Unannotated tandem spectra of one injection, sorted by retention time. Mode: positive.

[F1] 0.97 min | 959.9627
(247.1087 52)
(714.6722 48)
(823.0779 54)
(824.0424 74)
(847.7708 59)
(859.7153 34)
(954.5125 61)
(959.9631 999)

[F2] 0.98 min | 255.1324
(166.0844 254)
(170.9663 111)
(185.9004 98)
(198.9307 326)
(207.1197 124)
(216.9415 474)
(217.9353 114)
(218.9370 136)
(234.9518 999)
(235.9536 150)
(236.9543 165)
(248.9343 148)
(252.9616 393)
(255.1329 192)

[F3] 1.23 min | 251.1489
(166.0876 88)
(172.9690 105)
(176.8937 98)
(185.9018 108)
(198.9319 389)
(203.9118 104)
(208.9259 119)
(214.9191 132)
(214.9434 110)
(216.9398 739)
(217.9394 128)
(234.9503 999)
(235.9507 160)
(248.9425 153)

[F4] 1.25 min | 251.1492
(121.0857 52)
(166.0841 99)
(167.9118 51)
(191.9401 70)
(194.9101 67)
(198.9286 259)
(212.9211 59)
(214.9183 69)
(216.9391 512)
(217.9336 106)
(226.9488 62)
(232.9349 76)
(234.9515 999)
(239.9310 81)

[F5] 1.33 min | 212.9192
(97.9580 208)
(106.9644 164)
(124.9736 231)
(125.9854 166)
(133.9790 999)
(134.9767 117)
(142.9832 177)
(163.9629 267)
(172.9686 112)
(173.9685 107)
(193.9467 115)
(200.9481 142)
(209.9563 136)
(212.9207 203)

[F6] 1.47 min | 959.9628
(626.9813 61)
(671.7270 58)
(840.3229 56)
(861.7766 58)
(942.5197 55)
(959.9597 999)

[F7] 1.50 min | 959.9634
(163.9719 94)
(824.2877 81)
(840.6173 55)
(897.0682 35)
(957.9858 54)
(959.9633 999)

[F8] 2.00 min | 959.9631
(375.8934 61)
(748.4821 52)
(764.5688 61)
(890.6057 40)
(959.9642 999)

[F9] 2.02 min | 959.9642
(809.1813 55)
(959.9618 999)

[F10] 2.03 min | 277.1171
(134.9431 147)
(152.9543 106)
(162.9398 116)
(170.9672 156)
(180.9465 224)
(198.9320 439)
(198.9621 136)
(216.9408 530)
(217.9365 95)
(234.9527 999)
(235.9526 100)
(236.9494 168)
(252.9636 226)
(257.9681 117)

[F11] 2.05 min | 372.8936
(162.9340 105)
(272.8900 123)
(318.8699 250)
(319.8577 94)
(320.8669 159)
(336.8762 365)
(337.8723 124)
(338.8788 90)
(346.8673 194)
(352.8853 102)
(354.8871 999)
(355.8852 222)
(356.8868 112)
(372.8980 329)

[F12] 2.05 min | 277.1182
(134.9414 143)
(180.9491 274)
(198.9305 380)
(198.9568 151)
(200.9255 122)
(216.9413 296)
(217.9437 121)
(218.9452 156)
(234.9524 999)
(235.9503 135)
(236.9511 206)
(239.9594 134)
(252.9610 264)
(257.9678 206)

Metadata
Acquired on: maXis
Preparation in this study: Tooth scrapings extracted with 2:1:1 methanol-acetonitrile-water, sonicated, dried, redissolved in 80% methanol; UPLC Kinetex C18, maXis Q-TOF, positive ESI, m/z 50-2000, data-dependent MS/MS.
Run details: clinical group: chronic periodontitis; time: day 14 (visit 2); method: C18 reversed-phase UPLC, maXis Q-TOF, positive ESI
Project: Periodontitis
